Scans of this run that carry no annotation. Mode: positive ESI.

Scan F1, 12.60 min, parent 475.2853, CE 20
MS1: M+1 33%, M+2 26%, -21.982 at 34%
475.2864 100
135.1134 22
172.0936 18
295.2155 18
283.2418 18
55.0191 18
319.1981 16
145.1017 16
301.2486 15
355.0471 15
394.2012 15
280.2598 14
331.1737 11
175.1492 9
302.1780 7
283.0060 7
331.2218 5
414.8059 4

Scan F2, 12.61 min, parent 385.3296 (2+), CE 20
264.2667 100
387.2388 61
60.0797 47
136.0599 43
185.0272 41
175.0722 35
293.1233 34
173.1144 32
227.1780 31
237.1909 31
368.2605 31
203.0325 30
288.1239 29
305.0338 28
149.0939 27
262.2532 26
265.2716 24
144.2275 22

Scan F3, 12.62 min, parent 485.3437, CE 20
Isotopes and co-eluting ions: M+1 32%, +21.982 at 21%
89.0607 100
264.2686 64
359.2014 55
191.1073 54
466.7827 54
45.0332 51
394.0605 49
335.2574 42
291.2319 31
293.1859 31
485.3437 28
425.1744 16
428.4489 16
267.9719 14
323.7569 12

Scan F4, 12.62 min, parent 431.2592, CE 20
431.2590 100
292.0810 24
118.9175 23
300.0396 22
151.0582 21
319.2202 20
327.9047 20
179.9209 20
55.0532 19
298.9917 19
181.0170 18
209.0777 16
411.2670 15
389.0585 14
229.1588 11
213.1609 10
366.1327 10
158.1030 8

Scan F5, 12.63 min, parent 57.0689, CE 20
42.6022 100
51.7977 100

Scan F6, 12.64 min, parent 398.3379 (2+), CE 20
184.0724 100
43.0540 46
264.2661 44
46.0650 41
71.0869 26
41.0380 24
57.0702 20
129.0716 20
262.2488 16
112.0151 16
219.1718 16
221.1142 15
113.0945 14
275.1992 14
327.1899 14
41.0469 14
49.2641 14
101.0616 14

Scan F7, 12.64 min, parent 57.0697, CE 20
52.7910 100

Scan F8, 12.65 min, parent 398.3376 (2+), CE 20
184.0720 100
45.0343 99
264.2672 62
43.0545 57
163.1093 45
185.0787 44
133.0838 42
125.0010 41
149.1285 35
166.0630 35
191.1012 34
159.0819 34
73.0271 33
478.3168 30
149.0598 30
135.1155 28
109.0874 27
272.1534 27

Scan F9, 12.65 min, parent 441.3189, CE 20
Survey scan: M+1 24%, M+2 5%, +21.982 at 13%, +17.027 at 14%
45.0343 100
71.0841 88
46.0377 69
424.3910 57
247.2047 52
335.2777 50
186.0744 45
208.9874 42
122.0674 40
422.3368 40
93.0703 38
271.1502 37
173.1325 36
73.0322 34
147.0793 34
248.2061 33
380.0657 33
57.0677 31

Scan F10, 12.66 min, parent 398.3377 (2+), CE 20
45.0334 100
184.0719 82
264.2663 55
44.0577 28
229.1227 20
124.9988 19
147.0888 18
154.0255 18
43.0536 16
55.0521 16
112.9877 16
151.1121 16
320.1194 15
361.1942 15
121.0645 14
282.8530 14
306.1795 14
71.0843 14

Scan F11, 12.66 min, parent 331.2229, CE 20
163.1470 100
252.1012 95
80.0562 92
228.9468 44
283.0943 44
208.2337 23
247.9462 23
267.8061 23
282.1394 23
310.8952 23

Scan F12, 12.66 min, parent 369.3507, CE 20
203.0715 100
71.0824 73
288.1581 65
81.0690 64
146.0375 58
160.1186 55
184.0713 52
208.0949 49
369.3534 47
271.2118 43
338.2629 43
203.1732 40
183.0297 38
189.1635 38
292.2043 37
270.1880 35
55.0528 33
45.0115 27

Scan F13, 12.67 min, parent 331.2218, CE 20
331.2220 100
55.0552 58
52.9397 35
240.2653 34
104.0557 32
153.0966 30
175.1550 28
245.0782 28
285.1971 28
69.0688 28
189.1031 28
219.1292 25
44.0499 10
324.2661 7

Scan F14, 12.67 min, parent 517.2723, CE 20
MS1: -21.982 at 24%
341.2423 100
180.1010 16
517.2753 16
184.0725 16
341.2086 13
298.0854 12
233.2259 10
341.2786 10
410.1967 10
499.3142 10
265.1425 9
481.1184 8
235.0145 8
189.0451 7
325.2120 7
342.2423 7
121.0978 5
347.4207 3

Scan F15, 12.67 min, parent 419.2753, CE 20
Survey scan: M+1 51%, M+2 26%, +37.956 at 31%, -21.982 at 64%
419.2748 100
217.0260 30
411.3056 26
159.1170 26
44.0486 18
262.9542 17
205.0120 16
359.2132 16
156.9792 15
184.0747 15
220.1662 15
371.2652 12
40.9989 11
245.1865 11
339.2834 10
336.1242 10
241.1890 9
333.1734 8

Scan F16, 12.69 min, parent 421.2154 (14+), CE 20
217.0323 100
67.0554 73
186.1367 65
218.0309 63
421.2158 63
204.1484 61
123.0783 54
411.2801 54
315.1073 49
71.0837 48
303.1949 46
357.1884 46
371.7620 46
508.3598 46
423.2292 42
158.9731 37
503.6050 29
440.1649 23

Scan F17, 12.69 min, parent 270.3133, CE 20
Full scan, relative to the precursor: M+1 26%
270.3128 100
41.0378 35
55.0181 32
45.0356 27
192.9571 24
81.0698 9

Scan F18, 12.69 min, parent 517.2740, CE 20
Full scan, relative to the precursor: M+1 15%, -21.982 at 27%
341.2420 100
517.2809 45
274.9653 31
384.7705 28
424.9923 24
277.9840 21
459.2475 17
343.2610 15
294.1862 6
228.2289 5

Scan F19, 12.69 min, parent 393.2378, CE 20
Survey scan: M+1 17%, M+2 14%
184.0725 100
265.2692 63
264.2680 40
265.3219 39
123.1150 37
45.0344 35
67.0531 35
81.0679 24
155.1773 21
363.2738 21
69.0694 20
57.0690 19
237.2391 18
72.0884 17
271.0464 15
260.2323 15
262.2543 15
312.1410 15

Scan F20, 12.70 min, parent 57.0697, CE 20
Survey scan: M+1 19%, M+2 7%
47.2183 100

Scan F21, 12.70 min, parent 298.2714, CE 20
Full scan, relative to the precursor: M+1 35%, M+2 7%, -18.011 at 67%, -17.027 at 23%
44.0567 100
178.0791 88
226.0004 50
90.9551 18
127.9755 18
149.0938 18
196.1795 18
226.9674 18

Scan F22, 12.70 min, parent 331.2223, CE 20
331.2192 100
314.2738 46
60.0284 38
60.9918 34
60.0432 33
93.0688 30
193.0859 28
182.1371 26
313.2169 26
41.0387 24
105.0684 21
60.0545 8
152.0135 6
315.8812 6

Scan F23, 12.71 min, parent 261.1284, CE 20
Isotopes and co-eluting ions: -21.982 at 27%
88.0205 100
71.0489 91
261.1300 82
67.0532 77
150.1129 77
56.9645 71
160.1028 51
175.0740 51
130.9779 40
163.8388 14

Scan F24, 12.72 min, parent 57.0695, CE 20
56.9668 100

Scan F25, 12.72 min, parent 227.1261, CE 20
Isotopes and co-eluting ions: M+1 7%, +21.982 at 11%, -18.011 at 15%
41.0379 100
187.1109 69
45.0325 68
142.0832 58
71.0477 51

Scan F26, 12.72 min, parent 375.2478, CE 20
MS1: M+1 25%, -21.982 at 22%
375.2476 100
56.9632 32
107.0499 25
142.0873 22
99.0141 21
198.0910 20
43.0177 20
248.1743 12
126.8861 5

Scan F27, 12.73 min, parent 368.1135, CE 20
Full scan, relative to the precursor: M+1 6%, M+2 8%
147.1160 100
288.1605 92
137.0586 82
143.0818 81
132.0883 70
61.0398 66
117.0679 57
311.1088 54
161.1302 49
205.1947 45
132.0577 43
248.1336 43
309.1815 42
287.1992 41
269.1888 36
287.1258 34
202.0700 16
312.7380 12

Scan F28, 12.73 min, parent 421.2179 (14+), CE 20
97.1054 100
41.0388 99
76.0216 94
478.3258 67
43.0533 64
245.1846 57
228.9395 53
267.2511 53
184.0706 51
122.9725 50
354.2678 47
421.2177 42
314.9210 38
218.9907 33
250.2960 32
433.2021 25
250.1825 24
1104.5043 15

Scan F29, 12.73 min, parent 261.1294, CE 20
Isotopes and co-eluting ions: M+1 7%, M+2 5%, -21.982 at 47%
89.9402 100
261.1311 98
69.0702 96
124.9689 96
189.1288 80
67.0532 63
160.0759 52
72.9380 35
255.9039 17

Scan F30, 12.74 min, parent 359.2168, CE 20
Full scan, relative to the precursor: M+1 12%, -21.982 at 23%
135.0425 100
42.0329 93
67.0530 84
57.0331 78
197.0060 78
165.0895 77
166.9839 61
102.8856 13

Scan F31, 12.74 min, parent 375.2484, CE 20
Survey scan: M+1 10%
375.2467 100
57.0690 16
264.2684 12
273.9762 12
274.1476 9
311.1975 9
184.0707 7
187.0984 3
237.8109 3
330.0541 3
352.7434 3

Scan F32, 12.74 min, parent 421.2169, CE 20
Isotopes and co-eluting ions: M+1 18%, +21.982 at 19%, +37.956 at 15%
217.0320 100
44.0496 75
284.1892 72
95.0871 57
120.0869 46
250.9975 43
421.2166 43
204.9892 41
213.1569 39
296.9837 39
188.0732 38
203.0009 36
288.0760 36
351.8937 32
150.1356 29
245.1914 28
280.1396 27
187.0034 26

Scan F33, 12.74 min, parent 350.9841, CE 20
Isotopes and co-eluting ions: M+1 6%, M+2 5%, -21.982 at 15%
184.0751 100
265.2735 63
264.2710 57
55.0533 43
221.1536 40
67.0530 39
350.9800 39
57.0715 37
291.1541 36
79.0527 34
71.0727 33
166.0609 24
124.9969 21
147.1162 21
107.0839 19
228.9180 7
292.9758 7

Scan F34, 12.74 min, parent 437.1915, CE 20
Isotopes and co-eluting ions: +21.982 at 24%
437.1888 100
124.9979 87
73.0279 72
184.0710 69
401.0612 60
215.0153 57
81.0689 52
390.0358 51
187.0402 49
205.1046 45
163.1378 41
322.1643 37
265.3017 34
185.0105 31
340.2887 28
247.0703 24
432.0775 15
85.0031 10

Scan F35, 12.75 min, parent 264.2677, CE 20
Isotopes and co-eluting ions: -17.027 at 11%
55.0529 100
43.0177 89
57.0690 57
65.0193 57
246.1869 43
85.0691 25
180.0225 12
260.8607 12

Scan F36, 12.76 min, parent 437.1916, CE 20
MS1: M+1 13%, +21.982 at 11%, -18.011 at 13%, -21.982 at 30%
437.1941 100
117.0684 51
173.9938 50
60.0809 47
259.1699 43
176.0796 42
184.0709 35
149.1338 34
431.2045 28
381.0804 27
389.2106 22
165.1571 21
180.1385 21
378.2385 19
340.2992 16
392.2699 13
317.9645 12
145.8605 8

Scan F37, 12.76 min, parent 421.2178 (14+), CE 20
421.2185 100
205.0320 51
167.0633 47
355.1950 42
45.0325 41
79.0527 38
302.0160 38
225.1190 37
423.3348 37
489.3004 37
217.0310 35
273.0378 35
71.0851 34
262.1391 34
162.9447 33
368.0919 32
265.1735 31
375.1846 31

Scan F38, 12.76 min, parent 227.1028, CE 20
57.0697 100
45.0339 73
41.0400 38
67.0556 33
90.9731 29

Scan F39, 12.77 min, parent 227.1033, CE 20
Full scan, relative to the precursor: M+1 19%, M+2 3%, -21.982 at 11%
43.0548 100
45.0322 88
167.0835 70
193.9886 15

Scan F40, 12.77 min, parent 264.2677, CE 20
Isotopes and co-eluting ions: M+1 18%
84.0439 100
43.0167 67
264.2684 41
69.0714 39
158.0717 39
169.1013 37
205.0812 34
93.0294 10

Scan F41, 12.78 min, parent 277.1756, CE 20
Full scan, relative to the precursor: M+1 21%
198.0616 100
90.9458 94
123.1200 80
277.1747 78
54.9444 59
219.0550 55
195.9878 38
139.9700 29
192.1367 22

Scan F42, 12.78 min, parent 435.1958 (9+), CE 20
184.0704 100
98.9824 83
259.1688 69
437.1903 59
238.0728 51
339.2863 49
396.3164 47
72.0810 46
217.8661 46
67.0092 44
264.2401 44
261.0589 43
120.9636 42
435.2013 36
360.1313 33
669.5175 32
303.1675 28
564.3991 28

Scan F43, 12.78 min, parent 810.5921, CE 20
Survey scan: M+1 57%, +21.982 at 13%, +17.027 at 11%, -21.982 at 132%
184.0717 100
124.9975 7
185.0755 6
627.5981 6
810.5889 5
808.5728 4
86.0934 4
725.5469 3
683.7990 3
632.6299 3
751.9970 3
146.9820 3
628.5771 3
355.0905 2
390.9870 2
627.4469 2
314.1326 2

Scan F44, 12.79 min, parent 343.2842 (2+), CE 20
184.0728 100
264.2668 52
41.0380 45
57.0695 42
265.0640 25
67.0554 24
85.1001 22
98.0870 21
202.9177 21
55.0588 21
95.0856 20
129.0694 20
55.0523 19
77.0379 19
116.9477 19
240.2335 18
324.2214 18
210.9670 16

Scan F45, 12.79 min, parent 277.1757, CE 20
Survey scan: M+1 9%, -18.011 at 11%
107.0496 100
145.1025 90
121.0638 78
153.9575 76
185.1300 75
201.1013 75
277.1770 71
201.0480 63
114.9840 61
249.2451 59
159.9655 55
166.0820 47
154.8599 18

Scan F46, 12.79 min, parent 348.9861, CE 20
145.0994 100
53.0394 70
194.1176 55
295.1649 51
197.1073 42
258.0612 40
199.1473 38
184.8672 35
217.0184 28
211.0946 19
156.8957 13
256.9510 9

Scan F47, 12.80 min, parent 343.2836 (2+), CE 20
264.2668 100
184.0740 93
41.0393 44
43.0546 44
69.0692 44
57.0696 28
125.0004 25
86.0962 24
123.0432 22
59.0483 20
345.2032 18
110.0956 17
255.8858 16
198.2230 13
251.9742 13
185.0147 13
307.2755 10
200.2343 8

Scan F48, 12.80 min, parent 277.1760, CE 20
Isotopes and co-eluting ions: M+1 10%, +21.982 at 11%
277.1775 100
51.0214 87
56.9403 64
105.0689 43
130.0782 40
155.0672 39
56.9347 38
203.1079 37
205.9990 23

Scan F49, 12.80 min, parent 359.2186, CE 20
184.0757 100
55.0532 84
280.1753 78
43.0370 70
73.0262 68
149.0209 59
163.0473 49
330.1825 41
167.1060 38
321.2395 35
338.3232 16
175.4026 14
230.3041 14
237.7527 14
251.6425 14

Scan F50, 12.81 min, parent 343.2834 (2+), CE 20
184.0733 100
264.2671 94
86.0960 42
67.0539 33
166.0733 31
41.0401 29
55.0542 29
151.9495 28
262.1467 28
123.0434 28
286.2829 28
173.1324 26
220.1687 26
252.0810 25
265.2730 25
69.0694 24
71.0718 23
345.2336 21

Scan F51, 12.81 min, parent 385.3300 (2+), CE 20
184.0741 100
67.0543 99
59.0592 71
41.0389 65
264.2690 58
124.9992 55
118.9171 52
117.0716 46
142.0776 42
146.0735 42
56.0497 40
123.1185 38
251.2588 36
86.1168 34
387.1915 34
306.1138 31
341.2431 30
700.5704 28

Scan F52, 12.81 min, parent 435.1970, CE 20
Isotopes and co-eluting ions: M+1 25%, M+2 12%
259.1658 100
184.0723 57
155.0148 26
387.7820 25
67.0532 22
139.1141 21
161.1300 21
225.0602 20
337.2748 20
199.0180 19
201.0212 18
69.0689 17
374.2654 16
338.2763 16
294.0635 15
324.1786 15
221.0625 15
135.9792 14

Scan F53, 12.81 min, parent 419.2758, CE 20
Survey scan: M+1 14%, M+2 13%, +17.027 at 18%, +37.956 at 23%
419.2737 100
137.1338 31
84.0784 30
261.1470 20
44.0492 19
361.1174 18
274.1494 17
247.0930 16
245.0764 15
165.0920 15
326.6563 14
302.0931 11
155.0073 9
57.9568 5
136.0761 5
375.2455 5

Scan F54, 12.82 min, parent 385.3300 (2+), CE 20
57.0691 100
184.0712 93
85.1001 89
264.2633 82
72.0808 73
44.0505 62
147.1142 55
364.1666 54
124.9970 51
132.0439 48
265.2730 46
331.1232 45
55.0574 43
187.1504 43
86.0961 40
263.2552 40
247.0001 33
262.2515 33

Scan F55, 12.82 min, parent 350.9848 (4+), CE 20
184.0727 100
43.0542 51
264.2670 37
217.0276 31
192.1347 31
45.0324 26
263.0403 24
268.9205 24
390.9862 23
175.9899 23
57.0751 21
86.0973 20
216.0235 19
55.0540 18
98.9828 18
276.0473 17
350.9864 16
95.0720 15

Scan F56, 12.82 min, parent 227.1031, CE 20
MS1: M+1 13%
59.9308 100
77.0404 88
45.0342 75
159.0781 69
227.1046 46
186.1322 19

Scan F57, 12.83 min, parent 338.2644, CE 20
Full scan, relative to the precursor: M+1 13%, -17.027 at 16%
338.2680 100
81.0722 32
303.2331 31
229.1108 30
107.0483 28
43.0569 24
55.0528 23
263.0337 21
239.8147 5

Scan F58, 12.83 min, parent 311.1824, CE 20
265.1777 100
293.1733 58
167.1084 34
163.0393 31
55.0178 30
85.0293 29
45.0316 26
294.1763 26
155.0845 24
275.1626 22
151.0730 19
266.1849 19
165.1638 15
281.1728 14
57.0688 13
57.0582 10
55.0537 6
152.4412 6

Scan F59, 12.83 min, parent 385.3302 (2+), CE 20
264.2672 100
184.0730 72
57.0701 53
175.1088 51
105.0716 43
296.0397 41
236.2376 37
189.1251 27
332.1329 23
387.2131 23
447.3286 22
307.9678 21
367.2383 19
262.2998 15
185.8975 11
175.9651 6
231.9097 6
273.0633 6

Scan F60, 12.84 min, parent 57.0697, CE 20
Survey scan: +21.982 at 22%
40.6152 100

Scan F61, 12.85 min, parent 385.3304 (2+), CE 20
184.0724 100
124.9990 97
59.0474 72
185.0749 71
61.0410 64
43.0536 61
164.0363 56
190.1291 51
335.2075 49
366.2275 49
264.2678 40
261.1301 38
57.0701 33
71.0727 33
584.5676 29
510.8688 11
49.9725 10
59.3144 10

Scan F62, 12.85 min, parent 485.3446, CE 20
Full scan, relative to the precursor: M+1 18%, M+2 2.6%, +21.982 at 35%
43.0539 100
359.2138 95
350.1797 89
133.0844 83
184.0721 83
45.0354 70
102.0457 70
291.2318 68
264.2627 59
395.1126 59
425.4730 58
241.0913 52
53.0395 50
243.9995 50
170.0696 44
426.3249 41
427.1155 38
427.2598 36

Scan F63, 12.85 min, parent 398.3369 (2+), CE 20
184.0730 100
264.2670 100
57.0701 85
271.1475 84
361.2401 63
45.0628 61
57.0330 56
58.0732 56
55.0532 52
85.1002 49
43.0549 48
85.0623 41
262.2507 41
124.9990 38
45.0353 37
174.1243 35
177.1596 34
56.9631 33

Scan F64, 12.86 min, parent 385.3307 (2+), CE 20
264.2670 100
124.9995 78
79.0497 49
184.0695 41
86.0961 35
60.0778 31
172.9049 31
43.0239 30
141.0176 29
122.0241 27
42.0081 27
149.1339 25
248.0002 24
194.0460 23
331.1352 23
386.9757 22
306.2017 20
447.3277 19

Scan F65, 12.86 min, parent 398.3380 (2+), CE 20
264.2666 100
45.0327 96
165.0903 51
185.0748 51
124.9997 40
71.0849 38
339.2255 38
271.1656 36
41.0391 34
91.0525 34
217.0292 34
71.0731 30
286.1447 30
176.9214 29
184.0753 29
338.2686 29
300.2871 28
401.2142 28

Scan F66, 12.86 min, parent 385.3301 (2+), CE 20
184.0675 100
69.0693 71
264.2660 61
236.2383 60
297.2384 57
355.7699 45
45.0325 43
331.0687 41
139.0740 39
72.0752 38
175.0156 37
262.2638 34
207.1239 33
203.0249 29
367.3426 23
61.0401 17
417.1732 12
239.2346 11

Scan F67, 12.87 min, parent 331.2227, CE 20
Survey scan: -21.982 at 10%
43.0175 100
313.0362 73
43.9887 71
312.3275 56
71.0501 55
148.9249 55
71.0382 53
205.0820 52
243.1927 15

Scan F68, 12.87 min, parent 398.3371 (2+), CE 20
184.0723 100
264.2673 95
57.0688 63
370.2427 41
45.0334 40
233.1013 28
184.0965 27
89.0643 26
133.8958 24
72.0889 24
255.1371 21
293.1719 20
369.9120 19
71.0727 18
79.0550 18
263.2580 18
319.1911 18
252.1310 17

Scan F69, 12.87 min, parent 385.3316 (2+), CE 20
125.0011 100
184.0731 64
57.0698 47
175.0147 46
179.1401 40
264.2681 38
86.0961 29
108.0852 28
57.0810 27
171.1163 27
44.0576 26
131.0859 25
41.0402 25
387.1759 24
100.1315 22
340.1880 22
265.2704 21
145.0869 20

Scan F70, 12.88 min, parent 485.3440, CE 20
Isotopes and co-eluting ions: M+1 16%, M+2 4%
45.0327 100
57.0679 35
276.9862 31
184.0726 28
165.0899 26
292.2370 26
135.0788 24
302.8966 24
343.1922 24
178.1166 24
282.2160 22
172.0814 20
301.1351 20
335.2547 18
425.1595 16
375.2368 13
271.1510 9
196.1663 7

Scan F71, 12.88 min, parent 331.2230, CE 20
331.2191 100
146.0618 47
42.0334 44
254.8640 44
51.9832 39
158.1095 38
247.2435 38
236.8761 37
155.9576 31
82.9439 29
217.1215 28
149.0609 20
261.2238 18
255.9931 14
190.9610 14
231.1588 9
49.9347 8
88.8954 8

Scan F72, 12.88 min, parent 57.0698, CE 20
41.9572 100
51.7061 38

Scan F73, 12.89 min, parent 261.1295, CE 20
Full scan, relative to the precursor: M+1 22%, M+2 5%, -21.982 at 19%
261.1308 100
157.1016 75
53.0389 50
62.9801 41
136.9740 37
219.1743 33
72.9364 28
46.9941 24
165.9701 10

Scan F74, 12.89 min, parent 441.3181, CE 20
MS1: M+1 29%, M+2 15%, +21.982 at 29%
45.0324 100
424.3980 28
44.0466 28
135.1152 24
136.0727 21
121.0622 21
73.0287 21
315.1808 17
216.9510 17
231.0674 16
323.0842 15
413.3063 15
154.9952 15
107.0495 14
272.1575 14
199.0201 10
280.0503 10
376.0917 10

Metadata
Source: Homo sapiens
MS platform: Bruker TIMS tof MS
Sample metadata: material: urine; extract: FASP residue (concentrate); chromatography: Reversed phase; Bruker Intensity Solo 1.8 C18-2 (2.1 × 100 mm 1.8 μm 90 Å)
Data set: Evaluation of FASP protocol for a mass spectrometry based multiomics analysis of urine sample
